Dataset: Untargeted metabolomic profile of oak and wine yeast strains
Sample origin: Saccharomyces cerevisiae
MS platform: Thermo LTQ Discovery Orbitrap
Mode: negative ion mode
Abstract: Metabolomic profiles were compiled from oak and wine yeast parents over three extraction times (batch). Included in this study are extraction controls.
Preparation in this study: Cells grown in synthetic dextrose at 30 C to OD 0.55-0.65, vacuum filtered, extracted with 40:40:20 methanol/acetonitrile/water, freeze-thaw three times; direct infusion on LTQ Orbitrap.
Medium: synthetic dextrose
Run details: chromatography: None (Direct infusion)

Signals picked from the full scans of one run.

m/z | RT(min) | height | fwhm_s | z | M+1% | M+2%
243.197 | 0.14 | 2.3e4 | 4 | - | - | -
98.956 | 0.14 | 7.8e5 | 7 | - | - | -
78.960 | 0.14 | 3.8e5 | 10 | - | - | -
421.227 | 0.14 | 3.2e5 | 10 | - | - | -
299.260 | 0.14 | 2.9e5 | 8 | 1 | 18 | -
367.217 | 0.14 | 2.6e5 | 11 | 1 | 18 | -
309.175 | 0.14 | 2.4e5 | 11 | - | - | -
271.229 | 0.14 | 2.4e5 | 8 | - | - | -
253.218 | 0.14 | 2.3e5 | 8 | 1 | 20 | -
59.014 | 0.14 | 1.6e5 | 14 | - | - | -
234.879 | 0.14 | 1.1e5 | 6 | - | - | -
488.756 | 0.14 | 8.3e4 | 6 | - | - | -
184.986 | 0.14 | 6.0e4 | 9 | - | - | -
267.144 | 0.14 | 5.3e4 | 9 | - | - | -
241.013 | 0.14 | 3.1e4 | 6 | - | - | -
466.775 | 0.14 | 3.1e4 | 3 | - | - | -
101.025 | 0.15 | 3.5e5 | 13 | - | - | -
352.834 | 0.15 | 3.3e5 | 6 | - | - | -
368.808 | 0.15 | 1.9e5 | 6 | - | - | -
119.036 | 0.15 | 1.6e5 | 15 | - | - | -
196.932 | 0.15 | 7.9e4 | 7 | - | - | -
157.124 | 0.15 | 4.7e4 | 7 | - | - | -
370.805 | 0.15 | 3.5e4 | 5 | - | - | -
83.014 | 0.15 | 3.1e4 | 2 | - | - | -
232.884 | 0.16 | 2.0e6 | 7 | - | - | -
325.185 | 0.16 | 4.4e5 | 9 | - | - | -
311.169 | 0.16 | 3.5e5 | 9 | 1 | 21 | -
71.014 | 0.16 | 2.3e5 | 13 | - | - | -
85.030 | 0.16 | 1.3e5 | 11 | - | - | -
206.938 | 0.16 | 1.3e5 | 7 | - | - | -
439.275 | 0.16 | 9.1e4 | 12 | - | - | -
116.072 | 0.16 | 6.6e4 | 7 | - | - | -
114.057 | 0.16 | 4.9e4 | 7 | - | - | -
356.990 | 0.16 | 4.5e4 | 5 | - | - | -
194.937 | 0.17 | 9.0e5 | 8 | - | - | -
232.893 | 0.17 | 3.0e5 | 9 | - | - | -
411.243 | 0.17 | 1.1e5 | 10 | - | - | -
97.960 | 0.17 | 1.1e5 | 8 | - | - | -
243.030 | 0.17 | 6.8e4 | 4 | - | - | -
254.904 | 0.17 | 6.4e4 | 3 | - | - | -
310.178 | 0.17 | 4.0e4 | 9 | - | - | -
134.917 | 0.18 | 1.4e5 | 11 | - | - | -
244.014 | 0.18 | 7.4e4 | 2 | - | - | -
156.928 | 0.18 | 5.3e4 | 6 | - | - | -
310.012 | 0.18 | 4.9e4 | 6 | - | - | -
486.015 | 0.18 | 4.7e4 | 3 | - | - | -
187.025 | 0.18 | 3.8e4 | 3 | - | - | -
223.029 | 0.18 | 3.8e4 | 6 | - | - | -
272.057 | 0.19 | 2.8e5 | 4 | - | - | -
495.044 | 0.19 | 1.2e5 | 7 | - | - | -
254.959 | 0.19 | 8.3e4 | 7 | - | - | -
390.791 | 0.19 | 8.1e4 | 6 | - | - | -
88.041 | 0.19 | 7.2e4 | 10 | - | - | -
229.012 | 0.19 | 7.1e4 | 9 | - | - | -
280.995 | 0.19 | 5.9e4 | 7 | - | - | -
699.860 | 0.19 | 4.1e4 | 3 | - | - | -
251.097 | 0.19 | 3.9e4 | 8 | - | - | -
277.024 | 0.19 | 1.2e6 | 4 | 1 | 5 | 4
102.057 | 0.19 | 4.5e5 | 11 | - | - | -
277.034 | 0.19 | 4.4e5 | 5 | - | - | -
128.036 | 0.19 | 2.7e5 | 12 | - | - | -
314.980 | 0.19 | 1.5e5 | 8 | - | - | -
434.930 | 0.19 | 1.4e5 | 7 | - | - | -
224.948 | 0.19 | 1.2e5 | 5 | - | - | -
234.884 | 0.19 | 6.7e4 | 2 | - | - | -
118.981 | 0.19 | 6.3e4 | 15 | - | - | -
195.766 | 0.19 | 5.1e4 | 8 | - | - | -
775.465 | 0.19 | 5.0e4 | 3 | - | - | -
281.970 | 0.19 | 4.8e4 | 11 | - | - | -
270.926 | 0.19 | 4.7e4 | 3 | - | - | -
406.765 | 0.19 | 3.8e4 | 4 | - | - | -
296.179 | 0.19 | 2.3e4 | 4 | - | - | -
205.036 | 0.19 | 2.1e4 | 3 | - | - | -
306.077 | 0.20 | 3.6e5 | 11 | - | - | -
132.031 | 0.20 | 2.9e5 | 5 | - | - | -
111.009 | 0.20 | 2.4e5 | 6 | - | - | -
254.866 | 0.20 | 1.6e5 | 7 | - | - | -
450.903 | 0.20 | 1.2e5 | 5 | - | - | -
125.025 | 0.20 | 1.1e5 | 6 | - | - | -
87.009 | 0.20 | 9.2e4 | 10 | - | - | -
108.997 | 0.20 | 9.2e4 | 8 | - | - | -
280.986 | 0.20 | 5.5e4 | 8 | - | - | -
171.007 | 0.20 | 5.5e4 | 9 | - | - | -
378.074 | 0.20 | 5.4e4 | 9 | - | - | -
382.236 | 0.20 | 5.1e4 | 2 | - | - | -
376.945 | 0.20 | 4.9e4 | 8 | - | - | -
188.057 | 0.20 | 4.3e4 | 4 | - | - | -
215.033 | 0.20 | 4.3e4 | 6 | - | - | -
374.824 | 0.20 | 4.2e4 | 3 | - | - | -
173.094 | 0.20 | 3.3e4 | 5 | - | - | -
115.004 | 0.20 | 3.2e4 | 3 | - | - | -
174.089 | 0.21 | 3.3e5 | 13 | - | - | -
270.840 | 0.21 | 1.3e5 | 6 | - | - | -
321.064 | 0.21 | 1.1e5 | 3 | - | - | -
393.085 | 0.21 | 1.0e5 | 5 | - | - | -
292.822 | 0.21 | 8.0e4 | 6 | - | - | -
335.080 | 0.21 | 7.5e4 | 3 | - | - | -
131.036 | 0.21 | 7.5e4 | 12 | - | - | -
205.053 | 0.21 | 7.0e4 | 6 | - | - | -
228.920 | 0.21 | 5.7e4 | 7 | - | - | -
85.011 | 0.21 | 4.6e4 | 4 | - | - | -
363.111 | 0.21 | 4.4e4 | 3 | - | - | -
139.008 | 0.21 | 3.6e4 | 4 | - | - | -
129.020 | 0.21 | 3.5e4 | 7 | - | - | -
146.046 | 0.22 | 1.6e6 | 6 | 1 | 5 | -
118.052 | 0.22 | 8.4e4 | 11 | - | - | -
344.033 | 0.22 | 6.3e4 | 5 | - | - | -
195.770 | 0.22 | 6.2e4 | 2 | - | - | -
352.937 | 0.22 | 4.2e4 | 5 | - | - | -
243.039 | 0.22 | 3.6e4 | 6 | - | - | -
366.110 | 0.23 | 4.9e5 | 4 | - | - | -
325.126 | 0.23 | 3.7e5 | 5 | - | - | -
184.002 | 0.23 | 1.8e5 | 8 | - | - | -
247.064 | 0.23 | 1.7e5 | 4 | - | - | -
168.991 | 0.23 | 1.4e5 | 12 | - | - | -
326.110 | 0.23 | 1.3e5 | 4 | - | - | -
156.992 | 0.23 | 1.1e5 | 8 | - | - | -
174.078 | 0.23 | 9.2e4 | 7 | - | - | -
354.152 | 0.23 | 8.7e4 | 6 | - | - | -
303.952 | 0.23 | 7.5e4 | 6 | - | - | -
319.926 | 0.23 | 4.8e4 | 8 | - | - | -
277.074 | 0.23 | 4.7e4 | 4 | - | - | -
266.006 | 0.23 | 4.1e4 | 5 | - | - | -
361.008 | 0.23 | 3.6e4 | 7 | - | - | -
148.992 | 0.23 | 3.2e4 | 6 | - | - | -
212.045 | 0.23 | 2.6e4 | 5 | - | - | -
367.106 | 0.23 | 2.1e6 | 4 | 1 | 10 | 2
145.062 | 0.23 | 1.3e6 | 12 | 1 | 5 | -
131.083 | 0.23 | 4.4e5 | 16 | - | - | -
113.025 | 0.23 | 3.7e5 | 14 | - | - | -
307.085 | 0.23 | 1.3e5 | 4 | - | - | -
127.052 | 0.23 | 1.3e5 | 12 | - | - | -
154.063 | 0.23 | 1.2e5 | 5 | - | - | -
187.043 | 0.23 | 9.0e4 | 4 | - | - | -
283.030 | 0.23 | 8.4e4 | 7 | - | - | -
276.848 | 0.23 | 7.1e4 | 5 | - | - | -
336.962 | 0.23 | 6.5e4 | 6 | - | - | -
246.067 | 0.23 | 4.2e4 | 2 | - | - | -
244.894 | 0.23 | 3.9e4 | 4 | - | - | -
168.029 | 0.24 | 1.4e5 | 7 | - | - | -
194.947 | 0.24 | 7.6e4 | 11 | - | - | -
104.036 | 0.24 | 6.6e4 | 3 | - | - | -
217.013 | 0.24 | 5.1e4 | 6 | - | - | -
486.020 | 0.24 | 5.0e4 | 3 | - | - | -
783.072 | 0.24 | 4.3e4 | 4 | - | - | -
308.796 | 0.24 | 3.8e4 | 3 | - | - | -
77.970 | 0.24 | 3.3e4 | 4 | - | - | -
83.014 | 0.24 | 2.7e4 | 5 | - | - | -
359.120 | 0.25 | 4.7e5 | 5 | 1 | 15 | -
153.018 | 0.25 | 5.6e4 | 6 | - | - | -
196.071 | 0.25 | 4.9e4 | 7 | - | - | -
281.979 | 0.25 | 3.7e4 | 6 | - | - | -
265.021 | 0.26 | 3.4e4 | 5 | - | - | -
306.089 | 0.26 | 3.2e4 | 4 | - | - | -
167.044 | 0.27 | 6.7e4 | 7 | - | - | -
141.054 | 0.27 | 3.3e4 | 5 | - | - | -
290.842 | 0.28 | 4.8e4 | 8 | - | - | -
179.057 | 0.28 | 8.8e5 | 9 | 1 | 7 | -
89.025 | 0.28 | 4.1e5 | 16 | - | - | -
161.046 | 0.28 | 1.8e5 | 15 | - | - | -
143.036 | 0.28 | 1.2e5 | 14 | - | - | -
281.108 | 0.28 | 1.1e5 | 7 | - | - | -
141.018 | 0.28 | 8.5e4 | 9 | - | - | -
183.018 | 0.28 | 7.8e4 | 7 | - | - | -
158.971 | 0.28 | 6.9e4 | 4 | - | - | -
268.860 | 0.28 | 4.7e4 | 7 | - | - | -
311.296 | 0.28 | 3.5e4 | 6 | - | - | -
201.039 | 0.28 | 3.3e4 | 5 | - | - | -
346.838 | 0.28 | 3.1e4 | 6 | - | - | -
256.855 | 0.28 | 2.9e4 | 4 | - | - | -
241.218 | 0.28 | 2.8e4 | 4 | - | - | -
94.981 | 0.29 | 2.0e6 | 6 | - | - | -
252.887 | 0.29 | 4.4e4 | 9 | - | - | -
216.125 | 0.29 | 3.9e4 | 7 | - | - | -
240.881 | 0.29 | 3.4e4 | 5 | - | - | -
274.869 | 0.29 | 2.8e4 | 4 | - | - | -
330.864 | 0.30 | 4.2e4 | 5 | - | - | -
174.909 | 0.30 | 3.1e4 | 4 | - | - | -
311.146 | 0.30 | 2.5e4 | 4 | - | - | -
783.082 | 0.31 | 3.2e4 | 5 | - | - | -
195.774 | 0.32 | 6.9e4 | 13 | - | - | -
251.098 | 0.32 | 4.3e4 | 10 | - | - | -
145.099 | 0.32 | 5.2e4 | 22 | - | - | -
195.778 | 0.32 | 3.7e4 | 7 | - | - | -
57.035 | 0.33 | 8.8e4 | 8 | - | - | -
198.906 | 0.33 | 7.6e4 | 17 | - | - | -
336.818 | 0.34 | 5.0e4 | 10 | - | - | -
154.916 | 0.35 | 6.1e4 | 10 | - | - | -
288.875 | 0.35 | 4.6e4 | 5 | - | - | -
225.008 | 0.35 | 3.4e4 | 9 | - | - | -
194.940 | 0.36 | 8.4e4 | 4 | - | - | -
270.849 | 0.36 | 8.2e4 | 12 | - | - | -
188.903 | 0.36 | 5.3e4 | 5 | - | - | -
399.780 | 0.36 | 4.2e4 | 2 | - | - | -
211.061 | 0.37 | 7.3e4 | 12 | - | - | -
311.296 | 0.37 | 5.6e4 | 19 | - | - | -
230.950 | 0.37 | 4.9e4 | 17 | - | - | -
147.068 | 0.37 | 4.7e4 | 10 | - | - | -
302.891 | 0.37 | 3.4e4 | 9 | - | - | -
279.002 | 0.37 | 3.1e4 | 4 | - | - | -
94.981 | 0.38 | 2.1e6 | 4 | - | - | -
173.105 | 0.38 | 2.6e5 | 22 | - | - | -
254.875 | 0.38 | 1.5e5 | 20 | - | - | -
157.064 | 0.39 | 1.5e5 | 21 | - | - | -
115.017 | 0.39 | 1.1e5 | 19 | - | - | -
318.901 | 0.39 | 8.0e4 | 10 | - | - | -
486.015 | 0.39 | 4.8e4 | 4 | - | - | -
376.814 | 0.39 | 4.3e4 | 10 | - | - | -
132.937 | 0.39 | 4.2e4 | 20 | - | - | -
196.833 | 0.40 | 2.9e4 | 5 | - | - | -
278.853 | 0.40 | 2.8e4 | 5 | - | - | -
220.888 | 0.41 | 6.4e5 | 19 | - | - | -
236.862 | 0.41 | 2.3e5 | 14 | - | - | -
276.854 | 0.41 | 1.4e5 | 9 | - | - | -
320.844 | 0.41 | 9.9e4 | 14 | - | - | -
358.800 | 0.41 | 9.5e4 | 4 | - | - | -
196.963 | 0.41 | 6.4e4 | 11 | - | - | -
238.860 | 0.41 | 5.3e4 | 18 | - | - | -
317.025 | 0.41 | 5.2e4 | 10 | - | - | -
178.060 | 0.41 | 3.0e4 | 7 | - | - | -
194.035 | 0.41 | 2.9e4 | 3 | - | - | -
94.981 | 0.41 | 2.5e6 | 2 | - | - | -
222.886 | 0.41 | 1.1e5 | 18 | - | - | -
332.999 | 0.41 | 4.5e4 | 9 | - | - | -
143.108 | 0.41 | 3.5e4 | 10 | - | - | -
330.863 | 0.41 | 3.0e4 | 3 | - | - | -
199.002 | 0.42 | 4.7e4 | 4 | - | - | -
160.950 | 0.43 | 2.4e5 | 13 | - | - | -
159.007 | 0.43 | 1.3e5 | 18 | - | - | -
348.827 | 0.43 | 4.7e4 | 10 | - | - | -
195.769 | 0.45 | 6.9e4 | 25 | - | - | -
342.826 | 0.45 | 1.5e5 | 16 | - | - | -
116.960 | 0.46 | 1.8e5 | 17 | - | - | -
382.819 | 0.46 | 5.4e4 | 13 | - | - | -
195.778 | 0.47 | 3.5e4 | 4 | - | - | -
196.832 | 0.47 | 2.8e4 | 4 | - | - | -
76.964 | 0.47 | 2.2e4 | 4 | - | - | -
195.761 | 0.48 | 2.8e4 | 3 | - | - | -
150.948 | 0.49 | 4.5e4 | 19 | - | - | -
282.253 | 0.49 | 3.9e4 | 11 | - | - | -
366.845 | 0.50 | 6.2e4 | 14 | - | - | -
76.970 | 0.50 | 8.5e5 | 18 | - | - | -
260.880 | 0.50 | 2.4e5 | 21 | - | - | -
486.014 | 0.50 | 4.7e4 | 3 | - | - | -
178.061 | 0.50 | 3.3e4 | 4 | - | - | -
323.191 | 0.50 | 3.1e4 | 3 | - | - | -
350.871 | 0.51 | 3.5e4 | 2 | - | - | -
79.958 | 0.53 | 3.8e4 | 4 | - | - | -
161.046 | 0.53 | 2.9e4 | 4 | - | - | -
317.880 | 0.53 | 2.6e4 | 5 | - | - | -
156.955 | 0.54 | 4.0e4 | 4 | - | - | -
256.873 | 0.54 | 2.8e4 | 3 | - | - | -
308.928 | 0.54 | 5.6e4 | 19 | - | - | -
360.840 | 0.54 | 5.2e4 | 17 | - | - | -
486.021 | 0.55 | 5.3e4 | 4 | - | - | -
252.962 | 0.56 | 2.8e4 | 5 | - | - | -
354.833 | 0.57 | 5.3e4 | 11 | - | - | -
328.850 | 0.57 | 4.3e4 | 5 | - | - | -
188.904 | 0.57 | 3.4e4 | 5 | - | - | -
195.772 | 0.58 | 6.7e4 | 3 | - | - | -
78.967 | 0.58 | 4.0e4 | 18 | - | - | -
262.878 | 0.58 | 3.9e4 | 20 | - | - | -
241.218 | 0.58 | 2.4e4 | 6 | - | - | -
94.981 | 0.59 | 2.6e6 | 11 | - | - | -
60.993 | 0.59 | 4.3e4 | 7 | - | - | -
439.274 | 0.59 | 3.4e4 | 5 | - | - | -
66.086 | 0.62 | 2.5e4 | 9 | - | - | -
330.864 | 0.63 | 3.4e4 | 4 | - | - | -
173.958 | 0.63 | 3.0e4 | 6 | - | - | -
269.249 | 0.64 | 3.9e4 | 3 | - | - | -
250.907 | 0.64 | 3.6e4 | 16 | - | - | -
699.758 | 0.65 | 3.8e4 | 2 | - | - | -
358.881 | 0.66 | 3.9e4 | 5 | - | - | -
94.981 | 0.67 | 2.4e6 | 8 | - | - | -
76.964 | 0.67 | 3.9e4 | 3 | - | - | -
298.914 | 0.67 | 2.5e4 | 6 | - | - | -
195.765 | 0.69 | 3.8e4 | 2 | - | - | -
